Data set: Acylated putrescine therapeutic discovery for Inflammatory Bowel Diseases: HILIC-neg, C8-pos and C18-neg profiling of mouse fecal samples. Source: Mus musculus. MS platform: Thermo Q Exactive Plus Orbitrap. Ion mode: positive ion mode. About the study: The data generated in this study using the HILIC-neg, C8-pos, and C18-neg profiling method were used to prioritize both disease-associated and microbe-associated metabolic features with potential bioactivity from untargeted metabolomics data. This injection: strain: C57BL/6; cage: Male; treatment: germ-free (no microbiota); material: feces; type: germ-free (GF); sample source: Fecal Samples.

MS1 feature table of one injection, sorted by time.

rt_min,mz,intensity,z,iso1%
4.19,804.568,8.2e5,1,46
4.19,402.787,6.3e5,2,43
4.19,267.195,4.1e5,-,-
4.19,565.393,3.4e5,1,28
4.19,459.356,3.3e5,-,-
4.20,467.384,2.7e5,-,-
4.20,587.405,1.8e5,2,56
4.20,456.330,1.6e5,-,-
4.21,477.340,8.2e5,2,54
4.21,543.380,5.0e5,2,55
4.21,241.216,3.0e5,-,-
4.21,565.894,1.8e5,-,-
4.21,457.304,1.7e5,1,32
4.21,521.367,7.7e5,2,47
4.21,499.353,7.2e5,2,60
4.21,433.314,6.2e5,2,48
4.21,412.304,2.3e5,-,-
4.22,455.327,8.4e5,2,49
4.22,317.209,6.0e5,1,22
4.22,946.529,5.5e5,1,64
4.22,422.326,3.8e5,-,-
4.22,257.211,7.5e5,1,17
4.22,293.175,2.3e5,-,-
4.23,273.206,5.7e5,1,17
4.23,275.222,5.3e5,1,17
4.23,291.253,4.4e5,1,19
4.23,308.279,3.3e5,1,17
4.23,447.312,1.7e5,-,-
4.23,510.286,2.3e5,1,30
4.24,329.211,3.4e5,-,-
4.24,400.281,1.9e5,-,-
4.24,502.316,8.1e5,1,33
4.24,485.290,4.8e5,1,34
4.24,237.148,2.4e5,-,-
4.24,235.205,1.7e5,-,-
4.26,393.307,4.1e5,1,24
4.26,253.216,3.2e5,-,-
4.26,282.279,8.3e5,1,19
4.26,335.165,8.6e5,1,21
4.26,469.325,4.0e5,2,46
4.26,491.338,2.1e5,2,54
4.26,419.118,1.6e5,-,-
4.28,342.336,8.4e5,1,23
4.28,335.219,5.7e5,1,17
4.28,388.282,3.9e5,1,26
4.28,255.279,2.8e5,-,-
4.28,366.300,6.5e5,1,26
4.29,401.230,2.2e5,1,39
4.29,396.332,4.2e5,-,-
4.29,310.310,3.4e5,-,-
4.29,579.390,2.6e5,2,62
4.30,437.374,1.1e6,1,30
4.30,459.356,5.6e5,1,32
4.30,528.410,4.0e5,-,-
4.30,467.384,3.6e5,-,-
4.30,440.358,5.1e5,1,24
4.30,468.389,2.9e5,-,-
4.30,660.490,1.9e5,1,43
4.30,484.384,4.6e5,-,-
4.30,572.436,3.6e5,1,33
4.30,323.219,3.4e5,1,16
4.30,616.463,2.6e5,-,-
4.30,312.253,1.7e5,-,-
4.30,301.237,1.7e5,-,-
4.30,532.384,1.6e5,-,-
4.31,357.147,6.3e5,1,21
4.31,425.215,2.6e5,-,-
4.31,441.324,2.2e5,-,-
4.31,451.389,2.0e5,1,40
4.31,659.413,6.2e5,1,31
4.31,319.224,5.8e5,1,22
4.31,318.264,3.0e5,-,-
4.31,369.125,2.0e5,-,-
4.31,444.332,1.9e5,-,-
4.31,558.364,1.9e5,-,-
4.31,404.338,1.8e5,-,-
4.31,425.134,1.8e5,-,-
4.31,487.105,1.8e5,-,-
4.32,355.284,8.7e5,1,21
4.32,398.327,7.7e5,1,29
4.32,373.295,4.1e5,1,23
4.32,400.305,2.1e5,1,30
4.32,288.225,2.0e5,-,-
4.32,576.411,1.9e5,-,-
4.32,654.458,1.9e5,1,33
4.32,460.294,1.8e5,1,31
4.32,484.348,9.1e5,2,56
4.32,550.388,8.0e5,2,49
4.32,374.363,6.1e5,1,24
4.32,572.401,5.8e5,2,50
4.32,374.344,4.5e5,1,21
4.32,403.233,4.1e5,1,27
4.32,431.809,3.2e5,2,50
4.32,594.413,2.9e5,2,77
4.32,507.364,2.1e5,-,-
4.32,388.359,2.0e5,-,-
4.33,440.823,6.9e5,1,8
4.33,488.358,1.8e5,1,36
4.33,305.252,3.2e5,-,-
4.34,255.232,7.8e5,1,17
4.34,528.374,7.6e5,2,64
4.34,390.321,5.3e5,-,-
4.34,309.204,4.1e5,1,19
4.34,237.221,3.9e5,-,-
4.34,504.320,2.5e5,1,33
4.34,485.351,1.6e5,-,-
4.34,506.361,8.8e5,2,59
4.34,462.335,6.4e5,2,49
4.34,862.610,3.4e5,-,-
4.34,386.327,2.1e5,1,28
4.35,437.349,5.9e5,1,26
4.35,424.364,1.7e5,-,-
4.37,468.308,3.2e5,1,30
4.39,324.288,1.1e6,1,20
4.39,368.259,5.3e5,-,-
4.39,328.267,5.2e5,-,-
4.39,299.222,4.0e5,1,21
4.39,498.346,3.6e5,2,47
4.39,608.410,3.4e5,-,-
4.39,520.359,2.0e5,2,66
4.39,307.190,1.8e5,1,21
4.39,346.271,1.7e5,-,-
4.40,252.045,3.0e5,-,-
4.40,343.332,1.8e5,1,27
4.41,451.389,3.6e5,1,34
4.41,608.911,2.2e5,1,32
4.42,223.064,1.6e5,-,-
4.42,389.112,3.4e5,-,-
4.42,297.082,3.3e5,-,-
4.42,326.378,2.1e5,1,28
4.42,256.300,1.7e5,-,-
4.43,328.321,3.1e5,1,25
4.43,478.293,3.8e5,1,27
4.43,518.324,3.1e5,1,27
4.44,346.331,8.7e5,1,19
4.44,343.227,1.9e5,-,-
4.44,370.331,1.1e6,1,23
4.44,297.242,8.3e5,1,21
4.44,261.242,3.3e5,-,-
4.44,357.300,2.0e5,-,-
4.44,631.921,2.0e5,2,67
4.46,601.421,4.7e5,2,70
4.46,238.067,4.4e5,-,-
4.46,308.295,2.1e5,-,-
4.47,448.363,1.9e5,1,30
4.47,535.382,9.3e5,2,60
4.47,557.395,7.8e5,2,65
4.47,263.237,4.6e5,1,20
4.47,316.285,3.9e5,1,23
4.47,529.458,3.6e5,1,32
4.47,642.421,2.0e5,1,50
4.47,283.224,1.7e5,-,-
4.47,469.343,9.6e5,2,54
4.47,579.408,6.8e5,2,61
4.47,623.434,2.8e5,2,72
4.47,349.235,1.6e5,-,-
4.48,299.258,7.6e5,1,20
4.48,272.258,7.0e5,1,20
4.48,321.240,6.9e5,1,19
4.48,294.240,3.7e5,-,-
4.48,404.337,2.3e5,-,-
4.48,513.369,9.0e5,2,56
4.48,449.154,5.8e5,-,-
4.49,344.352,9.4e5,1,24
4.49,491.356,5.8e5,2,57
4.49,653.934,1.8e5,-,-
4.50,678.479,7.4e5,-,-
4.51,237.075,1.0e6,-,-
4.51,410.324,5.3e5,-,-
4.51,250.178,2.1e5,-,-
4.52,331.224,7.3e5,1,20
4.52,635.456,5.8e5,-,-
4.52,340.284,2.3e5,-,-
4.52,348.288,2.3e5,-,-
4.52,466.374,2.1e5,-,-
4.52,428.337,2.0e5,1,33
4.52,441.321,5.9e5,1,34
4.52,494.324,5.2e5,1,24
4.52,422.347,2.0e5,-,-
4.52,485.346,1.7e5,1,44
4.52,250.214,1.6e5,-,-
4.53,349.181,6.0e5,1,20
4.53,463.303,2.2e5,-,-
4.53,313.274,8.6e5,-,-
4.53,371.163,5.4e5,1,17
4.53,227.128,4.1e5,1,14
4.53,419.277,3.3e5,1,27
4.54,549.380,2.7e5,2,48
4.54,584.379,1.7e5,-,-
4.55,237.164,4.4e5,1,19
4.55,314.277,1.6e5,-,-
4.55,502.317,7.1e5,1,35
4.55,527.367,3.1e5,2,64
4.55,390.298,1.1e6,1,23
4.55,637.431,4.2e5,2,68
4.55,350.305,2.4e5,1,22
4.55,696.417,2.1e5,1,39
4.56,722.505,3.7e5,-,-
4.56,271.154,1.9e5,-,-
4.57,360.362,2.0e5,-,-
4.57,701.372,2.6e5,1,41
4.57,766.531,2.2e5,-,-
4.58,679.482,2.9e5,-,-
4.58,330.300,2.8e5,1,21
4.58,322.274,2.0e5,1,22
4.58,723.508,1.7e5,1,30
4.59,344.316,8.2e5,1,23
4.59,326.305,2.2e5,1,32
4.59,385.154,1.8e5,-,-
4.59,577.374,1.8e5,-,-
4.59,482.324,4.6e5,-,-
4.60,302.937,2.0e5,-,-
4.61,309.240,3.7e5,-,-
4.61,660.942,2.5e5,2,52
4.62,630.944,3.5e5,-,-
4.62,609.433,1.9e5,-,-
4.62,428.373,5.0e5,1,30
4.62,382.331,1.9e5,1,31
4.63,608.429,6.5e5,2,71
4.63,288.922,2.7e5,-,-
4.63,439.365,2.5e5,1,33
4.63,564.403,9.3e5,-,-
4.63,586.416,7.3e5,2,71
4.63,630.442,5.0e5,1,29
4.63,652.455,2.3e5,2,78
4.64,498.364,6.2e5,2,58
4.64,520.879,3.2e5,-,-
4.64,542.390,8.5e5,2,63
4.64,564.905,5.7e5,2,37
4.64,555.293,4.1e5,1,30
4.64,346.331,3.1e5,1,20
4.64,422.324,3.0e5,-,-
4.64,573.303,2.9e5,1,26
4.64,427.267,2.5e5,-,-
4.65,520.376,5.8e5,1,26
4.65,269.247,4.8e5,1,19
4.65,682.955,2.7e5,2,62
4.65,656.436,2.5e5,1,45
4.66,338.341,3.5e5,-,-
4.66,392.228,3.0e5,-,-
4.66,409.342,2.7e5,1,29
4.66,437.374,2.0e5,-,-
4.67,410.307,3.7e5,1,41
4.67,384.259,3.3e5,-,-
4.67,243.210,2.9e5,1,29
4.67,415.262,1.8e5,-,-
4.67,677.496,1.7e5,-,-
4.67,346.276,7.4e5,1,22
4.67,360.291,6.6e5,1,21
4.67,396.291,5.8e5,-,-
4.67,401.246,5.3e5,-,-
4.67,351.231,4.7e5,1,20
4.67,685.482,3.5e5,1,50
4.67,387.205,3.2e5,-,-
4.67,345.279,1.8e5,-,-
4.67,314.269,1.8e5,-,-
4.67,401.221,1.7e5,-,-
4.67,680.527,1.6e5,1,48
4.68,334.295,1.0e6,1,21
4.68,229.216,4.0e5,1,16
4.68,635.467,2.1e5,1,46
4.68,359.295,1.9e5,-,-
4.68,395.295,1.8e5,-,-
4.68,653.477,1.7e5,-,-
4.68,400.251,1.9e5,-,-
4.69,328.321,3.4e5,-,-
4.69,455.192,2.1e5,-,-
4.69,234.950,1.8e5,-,-
4.69,393.222,3.2e5,-,-
4.69,615.938,2.1e5,-,-
4.69,527.384,2.0e5,-,-
4.69,257.190,1.7e5,-,-
4.71,379.238,3.7e5,-,-
4.71,416.373,2.9e5,-,-
4.71,1004.620,2.9e5,-,-
4.71,812.548,2.3e5,-,-
4.71,384.347,2.0e5,-,-
4.71,572.451,1.7e5,-,-
4.71,478.294,8.5e5,1,26
4.71,428.337,7.9e5,-,-
4.71,275.258,6.5e5,-,-
4.71,525.246,5.5e5,-,-
4.71,283.263,4.4e5,-,-
4.71,860.535,4.2e5,-,-
4.71,534.270,3.4e5,-,-
4.71,560.339,2.4e5,-,-
4.71,549.242,2.3e5,-,-
4.71,310.310,1.7e5,-,-
4.71,336.310,8.3e5,-,-
4.71,255.232,3.2e5,-,-
4.71,513.291,2.9e5,-,-
4.71,484.327,2.6e5,-,-
4.71,292.284,2.2e5,-,-
4.72,666.954,4.5e5,-,-
4.72,352.254,3.1e5,-,-
4.72,859.532,6.1e5,-,-
4.72,407.336,3.7e5,-,-
4.72,427.360,3.6e5,-,-
4.72,1008.599,2.7e5,-,-
4.73,547.326,3.2e5,-,-
4.73,486.263,9.4e5,-,-
4.73,551.278,3.9e5,-,-
4.74,531.351,9.4e5,-,-
4.74,541.332,8.6e5,-,-
4.74,426.357,7.8e5,-,-
4.74,333.169,1.0e6,-,-
4.74,502.607,4.7e5,-,-
4.75,999.539,8.9e5,1,79
4.75,319.284,8.0e5,-,-
4.75,335.185,7.2e5,-,-
4.75,666.452,6.2e5,-,-
4.75,281.190,4.8e5,-,-
4.75,600.390,4.4e5,-,-
4.75,644.493,9.7e5,-,-
4.75,530.319,8.7e5,-,-
4.75,502.019,6.1e5,-,-
4.76,381.340,6.1e5,-,-
4.76,732.547,4.9e5,-,-
4.76,568.341,4.7e5,-,-
4.76,472.364,6.4e5,-,-
4.76,694.467,6.3e5,-,-
4.76,395.221,6.0e5,-,-
4.76,238.225,3.8e5,-,-
4.76,247.133,5.1e5,-,-
4.77,506.326,1.1e6,-,-
4.77,688.519,8.8e5,-,-
4.77,546.350,6.6e5,-,-
4.77,838.564,4.6e5,-,-
4.77,1013.597,1.0e6,-,-
4.77,255.232,4.1e5,-,-
4.78,510.290,8.8e5,-,-
4.78,363.310,8.5e5,-,-
4.78,346.295,7.6e5,-,-
4.78,525.246,7.3e5,-,-
4.78,363.196,6.4e5,-,-
4.78,302.938,2.9e5,-,-
4.78,456.332,2.5e5,-,-
4.78,574.374,1.1e6,-,-
4.78,399.358,4.4e5,-,-
4.78,681.476,3.7e5,-,-
4.79,659.964,7.0e5,-,-
4.79,1035.612,6.1e5,-,-
4.79,711.976,4.2e5,-,-
4.79,402.394,3.0e5,-,-
4.79,359.315,2.9e5,-,-
4.80,533.267,9.7e5,-,-
4.80,359.244,4.9e5,-,-
4.80,549.243,3.2e5,-,-
4.80,527.886,2.5e5,-,-
4.80,312.362,5.0e5,-,-
4.80,360.374,3.3e5,-,-
4.81,593.424,1.0e6,-,-
4.81,659.462,5.6e5,-,-
4.81,220.934,1.8e5,-,-
4.81,571.411,9.5e5,2,62
4.81,637.450,7.5e5,2,83
4.81,516.386,1.7e5,-,-
4.82,234.950,2.2e5,-,-
4.82,532.353,1.8e5,-,-
4.82,352.254,8.3e5,-,-
4.82,593.926,6.9e5,-,-
4.82,288.922,3.4e5,-,-
4.82,367.224,1.9e5,-,-
4.83,549.397,4.5e5,2,60
4.83,981.626,3.0e5,-,-
4.83,296.921,1.9e5,-,-
4.84,358.331,2.9e5,-,-
4.84,858.586,2.4e5,1,56
4.85,696.502,2.0e5,-,-
4.86,410.374,7.3e5,1,24
4.86,980.622,3.1e5,-,-
4.86,390.277,2.2e5,-,-
4.86,383.363,2.2e5,1,29
4.86,402.216,2.4e5,-,-
4.86,830.554,2.3e5,1,59
4.86,335.294,2.2e5,-,-
4.86,607.923,1.8e5,-,-
4.87,586.309,4.1e5,1,32
4.87,580.292,2.7e5,-,-
4.87,534.296,1.8e5,-,-
4.87,285.221,2.2e5,-,-
4.87,252.045,2.2e5,-,-
4.87,354.327,2.1e5,-,-
4.88,296.220,6.4e5,-,-
4.88,607.422,2.1e5,1,28
4.88,314.342,8.7e5,1,22
4.88,272.258,1.8e5,-,-
4.88,629.434,1.7e5,1,41
4.88,449.154,4.0e5,1,31
4.89,409.348,2.1e5,-,-
4.90,695.473,4.5e5,2,70
4.90,585.409,2.3e5,-,-
4.90,408.345,7.5e5,-,-
4.90,282.204,2.0e5,-,-
4.90,280.188,1.8e5,-,-
4.91,861.549,5.0e5,1,58
4.91,674.486,2.2e5,2,63
4.91,419.236,2.0e5,-,-
4.91,630.460,1.7e5,-,-
4.92,339.250,9.6e5,-,-
